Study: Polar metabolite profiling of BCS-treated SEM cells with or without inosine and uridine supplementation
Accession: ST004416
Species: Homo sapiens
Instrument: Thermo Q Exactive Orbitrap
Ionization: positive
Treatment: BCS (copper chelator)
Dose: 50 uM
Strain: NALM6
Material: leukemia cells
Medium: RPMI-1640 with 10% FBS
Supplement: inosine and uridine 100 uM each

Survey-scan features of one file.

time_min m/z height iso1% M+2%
4.88 117.085 4.0e5 - -
4.88 694.420 3.2e5 78 -
4.88 300.201 2.2e5 - -
4.88 716.557 2.0e5 - -
4.88 516.301 1.9e5 - -
4.88 760.459 1.8e5 - -
4.88 310.110 1.8e5 - -
4.88 540.330 1.6e5 - -
4.88 432.279 1.6e5 - -
4.88 421.258 1.6e5 - -
4.88 652.410 1.6e5 - -
4.88 719.539 1.5e5 - -
4.88 275.069 1.2e5 - -
4.88 756.551 1.2e5 - -
4.88 343.113 1.2e5 - -
4.88 354.248 1.2e5 - -
4.88 413.022 1.1e5 - -
4.88 128.107 1.0e5 - -
4.88 160.097 9.0e4 - -
4.90 112.050 3.0e5 - -
4.90 560.326 2.7e5 - -
4.90 814.629 2.7e5 - -
4.90 131.081 2.3e5 - -
4.90 650.467 1.8e5 - -
4.90 537.192 1.2e5 - -
4.90 621.439 1.1e5 - -
4.90 767.539 1.1e5 - -
4.90 146.081 9.7e4 - -
4.92 628.381 4.0e5 - -
4.92 123.092 3.4e5 - -
4.92 351.010 2.5e5 - -
4.92 367.004 1.9e5 - -
4.92 200.164 1.8e5 - -
4.92 246.069 1.7e5 - -
4.92 830.905 1.5e5 - -
4.92 673.409 1.4e5 - -
4.92 832.583 1.4e5 - -
4.92 461.207 1.3e5 - -
4.92 150.112 1.1e5 - -
4.92 72.050 1.1e5 - -
4.92 290.058 9.4e4 - -
4.94 648.379 3.6e5 - -
4.94 438.378 2.3e5 - -
4.94 158.045 1.9e5 - -
4.94 206.066 1.9e5 - -
4.94 564.358 1.8e5 - -
4.94 190.071 1.3e5 - -
4.94 273.071 1.2e5 - -
4.94 240.152 1.2e5 - -
4.94 174.128 1.2e5 - -
4.94 322.294 1.2e5 - -
4.94 838.626 1.2e5 - -
4.94 681.482 1.2e5 - -
4.94 203.062 1.1e5 - -
4.94 215.139 9.0e4 - -
4.96 606.871 2.3e5 - -
4.96 476.306 2.2e5 - -
4.96 118.122 2.0e5 - -
4.96 151.057 2.0e5 - -
4.96 118.053 1.9e5 - -
4.96 150.064 1.7e5 - -
4.96 472.275 1.7e5 - -
4.96 824.484 1.3e5 - -
4.96 380.984 1.2e5 - -
4.96 261.130 9.5e4 - -
4.98 364.989 5.0e5 - -
4.98 270.315 2.4e5 - -
4.98 150.052 2.0e5 - -
4.98 156.067 1.9e5 - -
4.98 152.062 1.8e5 - -
4.98 242.175 1.5e5 - -
4.98 123.080 1.4e5 - -
4.98 296.097 1.3e5 - -
4.98 188.128 1.3e5 - -
4.98 134.031 1.1e5 - -
4.98 797.622 9.0e4 - -
5.00 118.065 2.8e5 - -
5.00 107.065 2.0e5 - -
5.00 163.071 1.9e5 - -
5.00 164.092 1.7e5 - -
5.00 90.547 1.4e5 - -
5.00 150.107 1.3e5 - -
5.00 216.086 1.2e5 - -
5.00 771.568 1.1e5 - -
5.00 170.060 1.1e5 - -
5.00 217.118 1.1e5 - -
5.02 157.071 2.5e5 - -
5.02 166.053 2.3e5 - -
5.02 147.080 1.2e5 - -
5.02 164.143 9.3e4 - -
5.02 139.049 8.5e4 - -
5.04 199.107 1.1e6 - -
5.04 140.044 4.1e5 - -
5.04 159.092 3.4e5 - -
5.04 155.075 2.1e5 - -
5.04 158.076 1.4e5 - -
5.04 814.686 1.4e5 - -
5.04 368.425 1.3e5 - -
5.04 147.092 1.2e5 - -
5.04 424.363 1.2e5 - -
5.04 433.330 1.2e5 - -
5.04 215.131 9.9e4 - -
5.06 170.117 2.6e5 - -
5.06 127.073 2.2e5 - -
5.06 157.078 1.3e5 - -
5.06 258.080 1.2e5 - -
5.06 869.942 1.1e5 - -
5.06 218.102 9.9e4 - -
5.06 787.664 9.1e4 - -
5.08 216.134 1.0e6 - -
5.08 164.055 1.9e5 - -
5.08 314.146 1.4e5 - -
5.08 533.101 1.4e5 - -
5.08 172.060 1.4e5 - -
5.08 400.305 1.4e5 - -
5.08 90.108 1.4e5 - -
5.08 413.786 1.3e5 - -
5.08 172.067 1.2e5 - -
5.08 793.591 1.1e5 - -
5.08 792.553 1.0e5 - -
5.08 548.504 1.0e5 - -
5.08 152.034 9.7e4 - -
5.08 245.076 8.9e4 - -
5.10 134.035 7.9e5 - -
5.10 135.027 6.1e5 - -
5.10 132.081 2.0e5 - -
5.10 384.295 1.7e5 - -
5.10 818.929 1.2e5 - -
5.10 72.050 1.1e5 - -
5.10 163.112 7.7e4 - -
5.12 146.060 4.3e5 - -
5.12 119.085 1.8e5 - -
5.12 208.169 1.5e5 - -
5.12 90.547 1.4e5 - -
5.12 281.140 1.3e5 - -
5.12 269.211 1.2e5 - -
5.12 198.104 1.0e5 - -
5.12 150.010 8.8e4 - -
5.13 168.011 2.6e5 - -
5.13 146.980 2.6e5 - -
5.13 144.081 2.5e5 - -
5.13 192.138 2.5e5 - -
5.13 125.090 1.6e5 - -
5.13 158.084 1.4e5 - -
5.13 144.102 7.7e4 - -
5.15 417.996 1.7e5 - -
5.15 247.088 1.2e5 - -
5.15 133.079 1.0e5 - -
5.15 149.071 8.1e4 - -
5.17 179.064 1.3e5 - -
5.17 126.055 1.1e5 - -
5.17 132.096 9.7e4 - -
5.17 730.537 9.0e4 - -
5.17 155.107 8.0e4 - -
5.19 204.134 3.5e5 - -
5.19 377.166 2.6e5 - -
5.19 138.055 2.1e5 - -
5.19 753.559 1.1e5 - -
5.19 445.177 7.8e4 - -
5.19 267.195 7.5e4 - -
5.19 370.331 7.2e4 - -
5.21 186.095 2.5e5 - -
5.21 413.780 1.6e5 - -
5.21 838.627 1.0e5 - -
5.21 260.076 9.5e4 - -
5.21 772.618 9.2e4 - -
5.21 236.149 9.1e4 - -
5.21 198.043 8.9e4 - -
5.23 395.995 1.4e5 - -
5.23 502.243 1.2e5 - -
5.23 138.091 1.1e5 - -
5.23 128.034 9.6e4 - -
5.23 256.227 7.6e4 - -
5.23 213.087 7.4e4 - -
5.25 576.410 3.2e5 - -
5.25 71.939 2.4e5 - -
5.25 86.060 1.8e5 - -
5.25 665.464 1.2e5 - -
5.25 305.268 1.1e5 - -
5.25 835.602 9.8e4 - -
5.25 296.097 8.7e4 - -
5.27 204.087 6.8e5 - -
5.27 203.139 4.6e5 - -
5.27 614.482 1.2e5 - -
5.27 398.010 1.2e5 - -
5.27 533.388 1.0e5 - -
5.27 390.119 9.0e4 - -
5.29 144.138 2.3e5 - -
5.29 160.060 1.6e5 - -
5.29 173.056 1.6e5 - -
5.29 120.069 1.6e5 - -
5.29 498.027 1.6e5 - -
5.29 132.097 1.2e5 - -
5.29 113.023 1.1e5 - -
5.29 403.118 1.0e5 - -
5.29 484.254 7.5e4 - -
5.31 237.196 3.5e5 - -
5.31 350.326 1.5e5 - -
5.31 242.175 1.0e5 - -
5.31 220.101 1.0e5 - -
